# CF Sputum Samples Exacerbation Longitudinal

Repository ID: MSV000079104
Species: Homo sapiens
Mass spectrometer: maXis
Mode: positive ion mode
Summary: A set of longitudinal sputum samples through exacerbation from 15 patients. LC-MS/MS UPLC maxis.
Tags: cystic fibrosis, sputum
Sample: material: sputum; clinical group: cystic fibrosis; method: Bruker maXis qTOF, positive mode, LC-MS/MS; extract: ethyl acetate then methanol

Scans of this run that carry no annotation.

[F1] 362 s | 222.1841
Product m/z,rel. int.
158.9700,999
170.9652,704
134.9429,589
180.9525,482
176.9825,470
140.9598,440
200.9538,431
122.9495,410
174.9838,410
96.9457,363
181.9914,295
195.9889,269
196.9401,252
97.9662,248
120.9542,243
194.9983,243
156.9749,235
145.0593,230
176.9403,230
143.0766,226
208.8537,226
161.0959,222
148.9830,218
105.0667,213
204.9263,196
100.9564,192
141.9315,188
143.9659,184
152.9492,184
192.8919,184
116.9345,171
135.9429,171
177.9837,166
144.0925,90
136.9308,60
117.9244,43

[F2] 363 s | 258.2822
Product m/z,rel. int.
236.9499,999
254.9576,576
234.9388,572
107.0878,473
178.0581,435
218.9394,352
90.0272,344
200.9284,323
133.9800,303
237.9584,303
98.9726,299
251.0480,290
213.9195,278
158.9309,274
212.9190,274
235.9353,274
240.9475,274
211.0800,270
228.9266,257
133.0486,253
175.9821,253
243.9379,249
133.0716,245
234.0590,245
248.9466,245
198.9057,240
162.0674,236
186.9650,236
222.9319,236
198.9253,232
105.0688,228
123.0050,220
202.9510,220
135.0810,216
166.9967,216
226.0749,216

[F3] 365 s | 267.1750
Product m/z,rel. int.
98.9849,999
196.9429,128
133.0638,123
149.9343,112
225.0467,111
237.9388,111
154.9394,107
253.1019,107
171.0042,106
143.0504,102
135.0787,97
187.9732,92
236.8564,92
110.9758,89
114.9203,89
97.9910,87
151.9834,82
244.8837,82
124.9973,81
245.1142,81
248.9429,81
191.0444,79
148.1122,77
218.8972,77
248.1083,77
183.0373,76
221.9376,76
241.8473,76
117.0056,69
100.9864,67
99.9988,65
232.9065,65
212.9302,62
134.0675,55
204.8664,35

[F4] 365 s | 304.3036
Product m/z,rel. int.
212.2376,999
184.0753,410
176.9550,395
304.2999,360
252.9182,355
262.9574,345
201.1010,335
219.9231,330
254.9193,330
165.0018,325
262.9148,325
206.8968,300
278.9555,300
224.8975,285
215.0453,275
216.8937,255
136.9308,250
91.0593,240
118.9207,240
187.0303,230
281.9350,220
190.9454,205
210.9701,200
261.9257,200
198.8748,190
260.9209,190
112.9913,185
192.0498,185
272.8597,155
270.9170,135
213.9522,130
254.8622,120
172.0338,115
262.1834,110
252.2540,100
119.1465,75

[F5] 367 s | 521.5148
Product m/z,rel. int.
104.1061,999
451.5005,830
184.0756,785
442.4931,705
498.5010,705
442.9916,606
480.4814,589
508.0122,553
371.8461,544
427.0334,544
379.0030,535
407.4485,535
418.8599,526
333.0412,518
414.3510,508
370.3815,500
437.1521,500
444.8463,500
503.3265,490
428.6594,473
454.8628,473
451.9986,464
481.2451,464
489.5056,464
498.6093,464
414.8008,455
432.9968,455
495.8091,455
499.0004,455
507.5064,419
283.1728,401
207.1488,366
460.8602,357
405.1619,348
289.1451,339
434.8582,339

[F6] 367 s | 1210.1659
Product m/z,rel. int.
289.1564,999
307.1724,274
636.4841,170
250.0998,161
943.9791,143
290.1600,140
291.1554,137
666.3597,134
1041.8304,134
1133.5693,131
1062.5397,128
1063.0133,125
863.6534,122
291.9233,119
331.1951,119
1060.6008,116
982.5406,113
1026.7384,113
1134.9501,113
1106.5481,110
1008.6442,104
288.1983,98
1121.8937,98
1096.5807,92
233.0979,86
369.2869,69
289.9884,66
582.8028,66
263.2834,63
1042.2352,57
289.7004,51
1135.8688,51

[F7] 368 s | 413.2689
Product m/z,rel. int.
370.8905,999
310.9133,803
352.8799,632
368.8873,594
316.8502,506
119.0891,474
330.9380,468
302.2101,436
336.8803,417
288.0092,411
317.8979,405
107.0876,398
280.9334,373
300.8830,373
193.1020,367
371.1556,360
295.8708,354
334.8636,354
386.9145,348
337.2018,341
369.9182,341
370.4083,329
372.8735,329
221.9376,322
91.0517,316
284.8666,316
350.8938,310
290.9109,297
351.8590,297
120.0890,291
254.9130,285
272.9091,285
296.8918,285
314.8501,285
318.8673,285
360.8718,285

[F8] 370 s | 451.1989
Product m/z,rel. int.
405.1678,999
313.2773,912
404.8557,510
334.8683,505
292.9239,472
370.8864,456
387.1634,418
423.1754,407
336.8584,369
388.1705,369
256.9634,364
318.8886,358
341.2383,348
290.9245,342
346.3964,342
369.1387,337
388.9001,326
351.1337,310
333.8735,304
352.8640,304
144.9826,299
316.8626,288
315.9422,282
350.8816,282
143.9970,277
204.1606,271
257.0464,271
299.0596,266
360.8605,266
371.1748,266
407.1513,266
426.1620,266
234.9093,261
380.2516,261
263.0316,255
350.8555,255

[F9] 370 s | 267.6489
Product m/z,rel. int.
172.9565,999
184.0743,807
98.9863,631
210.9722,599
136.9318,587
228.9791,571
125.0009,483
112.9945,445
116.9884,401
258.0396,401
244.9460,390
230.9183,379
232.9338,368
204.9263,357
135.0787,351
198.9718,335
246.9560,335
163.0163,318
154.9518,313
121.1009,307
170.9652,302
176.9392,302
237.9020,302
149.0097,291
231.9264,285
206.0332,280
158.0396,274
180.9539,269
136.9937,263
182.0343,252
259.0124,252
201.9288,247
107.0878,241
210.9470,241
130.0720,225
185.0839,225

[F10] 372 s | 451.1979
Product m/z,rel. int.
313.2757,999
351.1277,642
341.2375,398
405.1609,384
282.2790,375
369.1420,371
363.8571,339
267.9117,335
382.8640,316
397.8642,312
320.1230,307
356.8943,298
151.0060,294
328.8451,289
394.3509,289
423.1630,289
388.9226,280
294.8687,258
300.8968,258
311.9153,258
334.8612,258
326.8776,253
346.0520,253
354.9156,253
378.0156,244
406.1921,244
431.2071,244
335.8546,240
365.1946,240
394.8411,240
386.3454,235
172.0233,230
405.3222,230
319.2441,221
339.8713,217
368.8864,217

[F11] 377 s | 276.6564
Product m/z,rel. int.
184.0748,999
104.1110,346
240.0957,283
232.9369,267
170.9667,262
88.9540,259
171.0042,197
158.0372,192
236.9485,181
198.9337,178
218.9237,175
191.9422,170
192.9630,170
206.9884,170
212.0271,170
220.9573,170
269.9254,170
222.9241,167
230.9274,167
231.9750,167
240.0373,167
186.0843,165
258.0493,165
259.9678,165
134.9433,162
229.0977,162
205.9218,157
194.9258,154
241.1020,154
124.9995,151
143.9946,151
212.9309,151
174.9224,149
200.9627,149
232.9764,149
233.0705,149

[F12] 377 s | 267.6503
Product m/z,rel. int.
184.0750,999
162.9488,494
104.1091,482
112.9927,407
192.9615,317
210.9699,317
167.0466,293
185.0785,238
98.9830,234
180.9603,216
124.9982,205
139.0308,201
228.9780,201
214.1444,195
131.0030,189
154.9400,169
136.9290,155
230.9304,151
105.1145,138
112.0118,134
231.9356,134
259.1438,132
158.0414,130
113.9962,126
114.9950,126
229.9787,126
248.9083,126
226.0240,124
236.9973,122
165.0299,120
118.9217,116
223.1007,114
263.0219,114
169.0424,112
227.9761,112
235.9995,112

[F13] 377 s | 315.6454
Product m/z,rel. int.
184.0761,999
268.1514,716
277.1535,588
104.1053,550
214.9198,545
112.9931,481
313.0410,470
313.2053,443
260.9153,390
237.9364,385
178.0501,363
256.0269,363
198.9618,347
156.0338,342
214.8819,342
186.9187,337
270.9170,337
298.9059,337
261.8902,331
301.9023,331
250.9471,326
162.9528,320
240.9475,320
180.9458,310
273.0307,305
291.9131,305
243.9410,299
314.0666,299
95.0853,294
198.0925,294
236.9896,294
240.2468,294
158.0389,289
188.9157,289
216.9347,289
246.9248,289

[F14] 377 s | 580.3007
Product m/z,rel. int.
104.1079,999
475.2242,436
534.3013,302
478.2671,273
482.7532,213
169.0139,192
449.0495,171
146.9808,163
184.0727,163
262.0964,160
194.0961,158
240.1080,155
476.2156,155
399.8118,152
335.2568,150
428.8655,147
296.0576,145
419.1662,142
322.2488,139
478.8033,137
319.9842,134
467.4101,134
479.2915,134
404.9056,131
290.9347,126
486.5028,126
236.9911,124
449.2037,124
467.2180,124
505.2528,124
415.2062,121
437.2187,121
240.0340,118
431.1885,118
419.1931,116
446.8255,116

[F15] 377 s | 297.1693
Product m/z,rel. int.
184.0748,999
104.1068,671
232.9399,666
237.9948,650
158.0389,576
192.9610,560
214.9190,502
207.1803,444
256.9698,402
269.1543,391
209.8875,386
167.0469,380
180.9538,370
216.8908,370
169.9311,365
227.0215,365
278.9056,360
210.9742,349
247.9171,349
268.1528,344
269.9156,338
110.1032,322
169.1614,322
181.0261,322
250.9755,317
255.9531,317
188.9240,312
257.2506,307
185.0893,301
240.1018,301
162.9528,296
286.9024,296
221.9287,291

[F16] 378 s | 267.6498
Product m/z,rel. int.
125.0018,999
184.0788,972
154.9468,861
112.9919,798
194.9149,715
257.9438,687
131.0020,641
184.8917,641
177.0477,605
198.9685,605
231.9356,605
239.9342,605
149.0121,586
107.0857,578
223.8839,568
225.9164,568
111.1163,522
119.0879,522
162.9528,522
172.9512,522
248.9460,522
244.9273,504
258.0424,495
206.9197,477
232.9338,477
180.9538,458
185.0812,458
212.9259,458
226.0211,458
222.9438,449
223.0181,449
261.1854,422
104.1089,412
134.9423,412
207.9229,412
228.9838,412

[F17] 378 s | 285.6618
Product m/z,rel. int.
184.0754,999
262.9308,780
139.0372,403
268.3096,398
131.0057,367
193.9409,341
233.8982,331
244.9163,331
136.9306,326
268.9160,326
222.9226,321
239.9415,316
95.0833,311
243.1421,311
230.9334,306
100.9884,296
112.9959,296
228.9899,296
251.9286,296
260.9120,290
147.0315,285
193.0688,280
188.9705,275
192.9057,275
192.9643,275
210.9730,265
198.9169,260
202.9567,260
212.9985,260
269.3078,260
208.9353,255
234.9581,255
215.0949,250
261.9353,250
281.9250,250
226.9106,245

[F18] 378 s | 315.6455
Product m/z,rel. int.
180.9458,999
214.9214,949
301.9299,909
268.1463,829
167.0533,719
292.8967,719
192.8864,639
269.9221,639
225.8924,619
182.0102,609
245.9219,599
212.9230,579
251.9222,579
296.9012,579
309.8975,569
98.9805,549
104.1101,549
184.0766,529
125.0018,519
176.9312,519
116.9367,509
254.9924,500
296.0557,500
258.0428,490
278.9023,480
109.1011,470
193.0771,470
313.2066,470
255.2404,460
198.9562,450
262.3252,450
277.1469,450
162.9452,440
240.0983,440
137.1335,430
212.9449,430

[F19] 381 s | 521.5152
Product m/z,rel. int.
184.0740,999
476.2523,379
451.4968,255
433.2113,201
494.2614,184
424.4819,178
125.0018,163
480.4798,146
444.5189,137
495.2706,127
463.2155,126
500.0101,124
313.9960,122
209.0810,120
459.8296,112
415.2022,111
489.4792,111
384.3920,107
405.2381,107
421.1725,107
489.9944,105
104.1081,103
394.8609,101
478.2678,101
451.1837,99
481.8391,97
452.0055,94
507.5009,94
370.8796,92
488.6869,92
431.0526,90
480.9832,90
406.8462,88
424.9796,88
434.2107,88
438.8849,88

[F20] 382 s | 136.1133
Product m/z,rel. int.
121.0898,999
116.9310,705
134.0952,684
136.1105,568
122.0897,500
88.9568,486
124.9773,479
97.9592,465
115.9730,452
133.9787,452
106.9622,424
110.0343,410
120.9389,356
118.9272,253
119.0748,240
120.0803,233
107.0734,219
123.0580,130
119.1378,68

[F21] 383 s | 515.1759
Product m/z,rel. int.
515.1806,999
436.3286,334
135.0787,321
158.9635,317
459.2474,304
317.1035,295
350.3487,290
375.2502,290
146.9832,277
485.1824,277
273.1129,269
318.8886,260
347.8202,260
361.8555,260
419.2017,260
493.2422,260
313.2735,251
308.9348,242
246.8779,233
264.1339,233
380.0110,229
303.1172,220
451.2212,216
374.1523,211
433.2122,211
234.1139,207
257.1230,207
417.3217,207
487.4998,207
225.0437,202
263.1309,198
386.8619,198
366.1385,194
462.8732,194
407.8785,189
199.0208,185

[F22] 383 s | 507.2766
Product m/z,rel. int.
195.0054,999
313.2765,812
176.9942,689
507.2767,573
365.3063,202
415.2278,197
445.2787,180
314.2766,168
416.2246,150
284.8498,148
391.8020,136
177.9970,133
314.7723,133
239.2340,131
366.3098,123
489.2617,121
462.8475,113
193.0854,111
434.8624,108
146.9905,106
368.8927,106
196.9848,104
409.8826,104
461.1707,104
306.8665,103
371.1748,101
372.2607,101
358.0269,98
457.9580,96
346.0261,94
163.1460,93
269.0453,93
196.0112,91
352.8726,91
394.8354,91
97.0966,89

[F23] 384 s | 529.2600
Product m/z,rel. int.
198.9768,999
437.2118,352
529.2583,330
214.9927,198
271.0219,187
438.2111,186
313.2818,144
123.1201,124
140.1423,120
301.0955,119
419.2510,115
387.9196,110
439.2132,110
298.9013,108
313.3263,96
216.9875,95
357.1725,95
412.2996,95
426.8483,95
286.8788,91
425.3981,91
372.8983,89
398.0270,89
400.8311,89
253.0101,88
365.1452,88
465.3342,88
394.8332,83
458.8273,83
158.9986,81
191.0499,81
397.9039,81
485.2789,81
398.8334,79
363.8609,77
403.7691,77

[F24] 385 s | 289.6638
Product m/z,rel. int.
222.9379,999
228.9791,999
202.9964,988
131.0056,772
172.9512,760
233.8734,726
186.0110,715
226.9426,715
261.8033,715
149.0364,704
162.9477,693
210.9695,681
214.9374,681
260.1219,681
232.9399,670
250.9538,670
230.0240,659
170.9210,647
249.0182,636
240.9444,624
241.0340,624
115.9617,601
266.9516,601
184.0714,579
240.9012,579
244.0218,556
254.9924,556
102.0974,545
221.9880,534
196.9150,522
270.9695,500
154.9468,488
146.9784,465
167.0430,465
237.9726,454
239.0729,420

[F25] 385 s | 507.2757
Product m/z,rel. int.
195.0054,999
313.2778,660
176.9952,548
507.2778,539
415.2299,419
269.0408,335
314.2829,318
445.2772,225
370.8877,188
489.2751,156
504.3643,135
146.9881,126
220.9492,124
448.2738,121
505.3199,119
251.0196,114
185.9920,108
192.9693,108
412.8090,108
341.2375,106
352.8677,106
110.1053,103
239.2361,103
279.1450,103
240.2375,101
271.0514,101
392.8742,101
368.6943,99
107.0857,98
354.2822,98
461.8718,98
485.0772,98
336.2560,96
196.0056,94
302.0994,94
383.1249,94

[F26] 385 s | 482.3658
Product m/z,rel. int.
313.2772,999
104.1080,799
184.0764,481
124.9997,290
155.0134,286
173.0267,271
482.3626,175
339.2870,164
314.2802,144
442.9049,137
239.2391,132
352.8191,124
162.9554,110
277.1899,106
480.3592,101
105.9949,96
240.1007,96
360.8794,93
418.8477,93
480.4508,93
382.0739,90
394.8530,90
211.0974,88
299.0562,88
315.7547,88
377.1919,88
98.9838,85
382.2839,85
405.2861,85
452.8573,83
294.9404,80
306.0313,80
406.1360,80
141.9576,78
185.0771,78
430.0409,78

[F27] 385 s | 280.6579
Product m/z,rel. int.
104.1078,999
228.9812,932
240.0340,766
162.9459,733
112.9914,673
136.9307,673
184.0757,646
192.9573,633
254.9956,606
154.9440,599
149.0388,526
143.0052,506
269.1641,500
213.9988,480
198.9731,466
167.1047,460
130.9997,446
200.9486,440
253.1557,440
163.9273,433
166.0593,426
225.0796,426
233.1161,406
237.9419,406
159.0488,400
231.9568,393
261.1661,393
105.1116,386
210.9649,386
108.9930,380
214.9548,380
118.9489,373
167.0386,373
208.0090,373
274.8787,373
143.0814,366

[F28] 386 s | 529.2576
Product m/z,rel. int.
437.2116,999
198.9753,657
438.2146,373
369.3098,311
529.2537,300
173.0402,234
216.9877,234
362.8518,234
395.4860,230
398.3606,227
433.2081,227
392.8549,223
379.1580,219
95.0154,215
265.1435,215
355.1331,211
370.1556,211
212.1106,207
313.2700,204
234.9978,200
253.0227,200
314.1794,200
271.0153,196
301.2180,196
408.9805,192
330.9200,188
214.9959,184
401.3533,184
222.9854,181
321.2350,181
109.0990,173
172.9984,169
428.7995,169
180.9485,165
336.8803,165
434.8748,165

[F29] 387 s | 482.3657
Product m/z,rel. int.
313.2737,999
104.1083,677
184.0740,589
181.0282,571
240.1068,465
125.0010,432
480.3501,384
482.3623,359
109.1011,271
107.9607,260
364.8182,234
105.1031,230
106.1097,223
398.3487,223
94.0016,220
299.3040,216
480.2589,216
176.9895,212
186.0762,205
306.8535,205
329.9034,205
387.1791,205
422.8202,201
402.2130,198
166.0670,187
252.9119,187
312.9108,183
313.8303,183
315.1644,183
377.8454,183
480.4334,183
430.3505,179
151.0182,176
394.3430,176
416.6512,172
443.2694,172

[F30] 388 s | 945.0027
Product m/z,rel. int.
944.9953,999
945.0092,915
825.1746,631
732.8623,610
942.5264,568
190.9289,526
703.6775,473
312.1649,463
755.6542,463
840.2786,463
777.2020,452
339.2845,442
814.0814,421
316.1544,410
821.2974,410
270.9793,400
868.8255,389
817.1221,368
805.8798,358
318.8744,337
813.6725,337
874.4720,316
373.4558,242
911.6174,242
820.2369,189
798.6982,168
814.3312,158
838.6295,105
